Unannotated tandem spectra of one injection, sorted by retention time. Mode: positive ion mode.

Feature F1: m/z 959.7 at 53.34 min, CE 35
vs (50-100%)	811.1; 918.8
s (20-50%)	875.8

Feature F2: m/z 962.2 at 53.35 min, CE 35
vs (50-100%)	413.4; 885.2
s (20-50%)	916.4

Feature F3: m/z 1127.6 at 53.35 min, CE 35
vs (50-100%)	1109.0

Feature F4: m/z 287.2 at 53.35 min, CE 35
vs (50-100%)	269.0
s (20-50%)	163.1
m (5-20%)	199.1; 209.1; 237.3; 241.3; 259.3; 270.3; 287.2

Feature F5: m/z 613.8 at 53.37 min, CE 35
vs (50-100%)	299.1; 352.9
s (20-50%)	244.1; 507.6
m (5-20%)	513.0

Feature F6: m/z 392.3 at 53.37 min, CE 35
vs (50-100%)	149.0
s (20-50%)	280.2; 304.2; 343.2; 375.3
m (5-20%)	120.5; 145.2; 150.0; 164.7; 167.0; 168.2; 261.4; 278.5; 279.2; 287.1; 293.2; 305.4; 320.5; 334.4; 351.0
w (0-5%)	123.2; 300.9

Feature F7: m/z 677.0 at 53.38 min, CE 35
vs (50-100%)	400.9; 658.9

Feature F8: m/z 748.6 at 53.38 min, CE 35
vs (50-100%)	635.1; 731.0
s (20-50%)	366.6; 684.8

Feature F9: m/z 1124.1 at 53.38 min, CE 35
vs (50-100%)	770.2

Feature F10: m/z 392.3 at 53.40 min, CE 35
vs (50-100%)	149.1; 150.1; 279.9; 343.2; 374.6
s (20-50%)	123.2; 157.0; 193.1; 279.3; 351.7
m (5-20%)	122.0; 151.2; 167.0; 173.2; 183.2; 262.0; 303.0; 328.6; 340.8; 350.9; 356.9

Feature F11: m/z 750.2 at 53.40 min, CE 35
vs (50-100%)	450.9; 692.1; 750.1

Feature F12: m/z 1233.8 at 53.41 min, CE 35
vs (50-100%)	1215.3

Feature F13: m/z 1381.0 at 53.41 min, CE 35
vs (50-100%)	936.5; 1248.8; 1345.4

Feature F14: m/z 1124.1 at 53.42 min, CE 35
vs (50-100%)	393.1; 414.9

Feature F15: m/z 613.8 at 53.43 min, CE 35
vs (50-100%)	198.0; 295.4; 569.4; 595.0
s (20-50%)	243.0; 469.3; 541.2; 568.3; 597.0

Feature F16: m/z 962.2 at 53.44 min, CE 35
vs (50-100%)	908.5; 926.5; 944.3

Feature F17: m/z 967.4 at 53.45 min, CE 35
vs (50-100%)	469.9; 798.1; 949.0

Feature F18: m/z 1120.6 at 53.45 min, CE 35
vs (50-100%)	464.6
s (20-50%)	1047.9

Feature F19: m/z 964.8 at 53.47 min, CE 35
vs (50-100%)	933.7
m (5-20%)	888.9
w (0-5%)	900.6

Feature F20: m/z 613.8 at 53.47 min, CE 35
vs (50-100%)	191.2; 517.3; 553.9; 590.3; 595.2
s (20-50%)	337.1; 356.2
m (5-20%)	465.7

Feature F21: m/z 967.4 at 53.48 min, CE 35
vs (50-100%)	579.6; 920.7
s (20-50%)	923.3

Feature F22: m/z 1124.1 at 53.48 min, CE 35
vs (50-100%)	486.3; 1124.2
s (20-50%)	558.2

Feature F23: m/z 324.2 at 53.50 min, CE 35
vs (50-100%)	268.2
w (0-5%)	212.1

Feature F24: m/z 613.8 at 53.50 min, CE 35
vs (50-100%)	323.3; 433.0; 464.0; 469.9; 547.2; 566.7; 577.1; 596.4; 605.0
s (20-50%)	243.0; 549.0; 554.7; 594.1; 595.7
m (5-20%)	425.9; 586.8

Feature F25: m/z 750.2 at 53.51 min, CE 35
vs (50-100%)	644.1; 723.0
s (20-50%)	350.2; 652.5; 749.8
m (5-20%)	588.1; 707.8

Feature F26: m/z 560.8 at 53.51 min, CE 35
vs (50-100%)	414.3; 448.3

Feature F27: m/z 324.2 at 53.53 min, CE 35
vs (50-100%)	268.2
w (0-5%)	212.1

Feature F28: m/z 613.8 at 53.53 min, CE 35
vs (50-100%)	455.3; 500.7; 586.6; 595.9
s (20-50%)	299.3; 568.1; 610.9

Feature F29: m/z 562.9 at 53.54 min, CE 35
vs (50-100%)	333.4; 432.0; 502.3; 546.0

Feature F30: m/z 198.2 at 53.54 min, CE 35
vs (50-100%)	80.9; 83.0; 96.9; 114.2; 121.0; 156.1
s (20-50%)	68.9; 107.1; 135.0; 137.2; 138.1; 142.0; 180.1
m (5-20%)	66.9; 78.8; 88.2; 93.0; 102.1; 124.2; 132.9; 157.0; 163.2

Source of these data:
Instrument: LTQ-FT (Thermo Fisher Scientific)
Sample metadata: blank or medium control
Data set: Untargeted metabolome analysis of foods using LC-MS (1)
